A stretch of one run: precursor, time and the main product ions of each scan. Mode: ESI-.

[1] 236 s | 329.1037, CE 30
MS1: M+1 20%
59.0137	57
80.9651	640
147.1180	33
203.1440	103
225.1491	66
229.1229	53
241.1228	999
247.1335	319
267.1024	153
285.1125	391
329.1074	56

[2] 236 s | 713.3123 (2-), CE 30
148.4084	42
253.0505	36
1335.6205	999
1336.6218	645
1337.6359	73

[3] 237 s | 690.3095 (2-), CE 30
148.4079	37
205.0724	44
690.3180	83
1190.5920	31
1275.5953	33
1335.6195	999
1336.6212	653
1337.6226	86

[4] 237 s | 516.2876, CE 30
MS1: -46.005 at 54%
391.1786	12
516.2842	999

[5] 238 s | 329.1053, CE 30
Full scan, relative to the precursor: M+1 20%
59.0137	80
69.0345	44
80.9650	999
107.0865	46
147.1178	49
185.1331	32
203.1077	35
203.1437	143
219.1390	32
225.1490	102
229.1228	99
241.1229	318
247.1335	520
267.1021	55
285.1126	146
329.1060	125

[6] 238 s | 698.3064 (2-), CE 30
161.0458	63
179.0563	82
221.0655	138
263.0778	60
552.2668	453
552.3646	36
552.7678	219
624.2896	172
624.7910	92
633.2925	516
633.7976	266
653.4351	35
654.3010	97
654.8015	68
973.4973	271
974.5010	122
1087.5272	115
1088.5305	60
1105.5443	316
1106.5477	147
1213.5660	83
1214.5704	56
1231.5747	310
1232.5709	184
1233.5559	35
1249.5792	185
1250.5798	108
1291.5941	999
1292.2061	47
1292.5955	636
1293.5850	108
1305.6230	102
1306.6094	50
1351.6143	668
1352.6124	408
1353.6313	65

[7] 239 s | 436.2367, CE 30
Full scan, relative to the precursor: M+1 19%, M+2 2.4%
80.9652	15
336.1471	11
436.2362	999

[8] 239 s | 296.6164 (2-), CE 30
96.9599	38
296.6160	999
495.2481	6
496.2728	30
497.2764	7

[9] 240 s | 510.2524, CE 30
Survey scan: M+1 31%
56.6957	42
510.2514	999

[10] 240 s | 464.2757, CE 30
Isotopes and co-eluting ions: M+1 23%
154.0619	999

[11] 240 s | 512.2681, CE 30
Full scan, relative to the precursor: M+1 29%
56.9196	41
512.2661	999

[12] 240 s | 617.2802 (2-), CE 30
132.1779	43
1129.5326	44
1189.5626	999
1190.5632	606
1191.5538	64

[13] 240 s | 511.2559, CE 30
56.9197	46
80.9652	6
96.9600	6
391.1771	5
511.2549	999

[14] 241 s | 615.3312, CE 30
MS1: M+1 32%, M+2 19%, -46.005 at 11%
80.9656	10
96.9602	19
145.0985	9
264.2960	7
487.2360	21
535.3745	243
536.3832	12
569.2056	38
569.3214	11
570.2045	16
615.3313	999

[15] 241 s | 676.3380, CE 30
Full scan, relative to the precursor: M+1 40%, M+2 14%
676.0341	6
676.3354	999
676.5757	5
676.6385	7

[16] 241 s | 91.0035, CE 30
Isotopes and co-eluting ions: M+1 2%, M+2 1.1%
44.9981	999

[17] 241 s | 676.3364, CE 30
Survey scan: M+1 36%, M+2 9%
75.1499	44
676.3352	999

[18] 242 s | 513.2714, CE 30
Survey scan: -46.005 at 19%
56.9197	8
57.0312	40
513.2704	999

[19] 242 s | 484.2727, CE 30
61.9883	10
78.9589	161
96.9699	10
152.9955	146
153.9988	23
171.0060	258
172.0096	40
355.1717	8
391.1884	71
392.1913	236
410.2016	15
439.2725	17
484.2675	999

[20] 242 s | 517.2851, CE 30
57.0346	6
101.0244	7
111.0085	12
517.2862	999

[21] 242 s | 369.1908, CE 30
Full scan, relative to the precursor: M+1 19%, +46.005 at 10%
57.0346	86
59.0138	175
71.0137	508
73.0297	32
80.9651	61
85.0294	670
87.0085	373
95.0139	45
103.0399	36
113.0242	999
115.0038	38
129.0190	114
157.0140	151
175.0245	32
351.1774	40

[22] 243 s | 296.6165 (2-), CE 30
79.9573	6
96.9599	38
98.9558	6
253.0861	6
296.6160	999
493.2440	6
495.2480	8
496.2725	28
497.2765	10

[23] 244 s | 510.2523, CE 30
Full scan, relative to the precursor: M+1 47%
96.9601	10
152.9969	5
160.8418	7
510.2515	999

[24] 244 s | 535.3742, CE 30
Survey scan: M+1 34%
145.0979	63
535.3736	999

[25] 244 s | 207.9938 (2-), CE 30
79.9572	999
80.9651	45
101.9409	31
121.0292	93
127.8703	37
145.9304	38
168.0154	773
168.5166	115
199.0067	98
200.9852	152
207.9938	524
215.0036	41
256.0736	75
336.0294	469
337.0335	55

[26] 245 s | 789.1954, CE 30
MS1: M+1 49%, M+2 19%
269.0448	999
270.0483	32
349.0010	708

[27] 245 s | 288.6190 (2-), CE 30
79.9574	14
80.9651	19
96.9599	50
159.0846	32
274.0962	9
288.6189	999
479.2657	9
480.2790	24
481.2807	8

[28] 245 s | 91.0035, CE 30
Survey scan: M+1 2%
44.9981	999

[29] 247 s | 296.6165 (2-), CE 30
79.9572	5
96.9600	44
114.0557	7
182.0814	9
296.6158	999
495.2592	14
496.2714	29
497.2787	10

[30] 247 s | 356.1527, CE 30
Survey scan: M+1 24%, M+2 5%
80.9651	20
356.1529	999

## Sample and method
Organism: Mus musculus
Mass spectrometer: Thermo Orbitrap Exploris 120
Sample: dose: 24 mg/kg; strain: C57BL/6J; time: 8 weeks; material: ileal contents; extract: 80% methanol-water; treatment: sodium fluoride (gavage)
Dataset: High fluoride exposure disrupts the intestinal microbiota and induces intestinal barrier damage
